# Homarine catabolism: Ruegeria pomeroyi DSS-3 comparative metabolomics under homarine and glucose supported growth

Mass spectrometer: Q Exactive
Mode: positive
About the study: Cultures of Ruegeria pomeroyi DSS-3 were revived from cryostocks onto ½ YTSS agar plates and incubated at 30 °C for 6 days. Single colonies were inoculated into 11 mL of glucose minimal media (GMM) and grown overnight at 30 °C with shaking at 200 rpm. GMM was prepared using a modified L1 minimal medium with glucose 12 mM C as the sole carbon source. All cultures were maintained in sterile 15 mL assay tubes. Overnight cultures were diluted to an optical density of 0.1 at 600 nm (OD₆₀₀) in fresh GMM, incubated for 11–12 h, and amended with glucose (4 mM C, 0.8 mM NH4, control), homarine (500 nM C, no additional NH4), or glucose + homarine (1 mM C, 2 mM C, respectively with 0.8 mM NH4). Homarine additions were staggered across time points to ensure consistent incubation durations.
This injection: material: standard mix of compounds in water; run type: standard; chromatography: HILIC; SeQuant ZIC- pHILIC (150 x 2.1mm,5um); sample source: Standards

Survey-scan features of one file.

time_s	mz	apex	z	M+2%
6	60.0451	8.3e6	-	-
6	231.1161	4.1e6	1	4
6	124.0871	1.5e6	-	-
6	126.0663	1.0e6	-	-
6	98.0717	9.3e5	-	-
6	212.0740	9.1e5	-	-
6	95.0496	7.0e5	-	-
6	105.0451	2.7e5	-	-
6	228.0687	2.5e5	1	-
6	140.0818	2.1e5	-	-
6	100.0397	2.1e5	-	-
7	214.0894	7.5e7	1	5
7	158.0270	6.9e6	1	4
7	179.0927	2.1e6	-	-
7	141.0004	2.0e6	-	-
7	85.0402	1.5e6	-	-
7	91.0547	8.0e5	-	-
7	99.0557	7.5e5	-	-
7	74.0607	7.1e5	-	-
7	93.0219	6.0e5	-	-
7	73.0403	5.9e5	-	-
7	87.0446	5.3e5	-	-
7	73.0655	4.6e5	-	-
7	84.0450	4.6e5	-	-
7	219.0474	3.4e5	-	-
7	112.0509	3.3e5	-	-
7	113.0713	3.0e5	-	-
7	71.0611	2.5e5	-	-
7	101.0601	2.3e5	-	-
7	137.0822	2.2e5	-	-
7	72.0815	2.1e5	-	-
8	88.0763	7.5e5	-	-
8	118.0654	6.7e5	1	-
8	111.0920	4.1e5	1	-
8	136.0618	3.4e5	-	-
8	259.1475	2.2e5	1	-
8	99.0921	2.1e5	-	-
8	97.0765	2.1e5	-	-
8	128.0820	2.1e5	-	-
8	89.0351	2.0e5	-	-
8	87.0923	1.9e5	-	-
9	284.1968	4.1e5	1	-
9	101.0714	4.0e5	-	-
9	339.2642	3.8e5	-	-
9	61.0404	3.6e5	-	-
9	87.0559	3.5e5	1	12
9	114.0665	2.9e5	-	-
9	75.0560	2.3e5	-	-
13	74.0971	1.2e6	1	-
13	80.0501	3.5e5	1	-
16	60.0645	1.8e5	-	-
29	118.0654	3.3e5	-	-
32	118.0654	3.5e5	-	-
55	118.0654	3.4e5	-	-
69	118.0654	3.2e5	-	-
81	234.0770	2.5e5	-	-
87	60.0452	1.8e5	-	-
98	163.1329	2.7e5	1	-
100	87.0922	1.4e6	-	-
100	98.0717	1.3e6	-	-
100	101.0713	1.2e6	-	-
100	73.0767	6.4e5	-	-
100	112.0872	6.3e5	-	-
100	97.0765	5.1e5	-	-
100	85.0766	3.1e5	-	-
100	140.0818	3.0e5	-	-
100	103.0870	2.6e5	-	-
100	111.0920	2.5e5	-	-
100	110.0716	2.4e5	-	-
100	124.0870	2.3e5	-	-
100	86.0606	2.0e5	-	-
100	122.0714	2.0e5	-	-
100	117.0661	1.9e5	-	-
100	126.1027	1.8e5	-	-
102	60.0451	2.2e5	-	-
103	516.2989	1.3e6	1	4
103	194.0846	4.4e5	1	-
104	533.3254	1.3e7	1	4
104	498.2883	6.4e5	1	5
104	538.2807	4.3e5	1	7
104	480.2778	3.0e5	1	-
104	462.2671	2.9e5	1	-
105	239.1389	6.7e5	-	-
106	118.0654	3.6e5	-	-
111	156.1383	3.6e5	1	-
122	136.1121	5.7e5	-	-
125	88.0762	2.5e5	-	-
128	114.0916	7.7e5	1	-
131	336.1288	2.3e5	1	-
132	226.0685	2.0e5	-	-
133	204.0867	7.2e5	1	-
133	186.0761	2.5e5	-	-
134	101.0714	7.7e5	-	-
134	98.0717	7.3e5	-	-
134	87.0923	7.0e5	-	-
134	73.0767	4.5e5	-	-
134	97.0765	3.2e5	-	-
134	112.0872	3.1e5	-	-
135	146.0811	4.0e6	1	-
135	190.0710	3.4e6	1	-
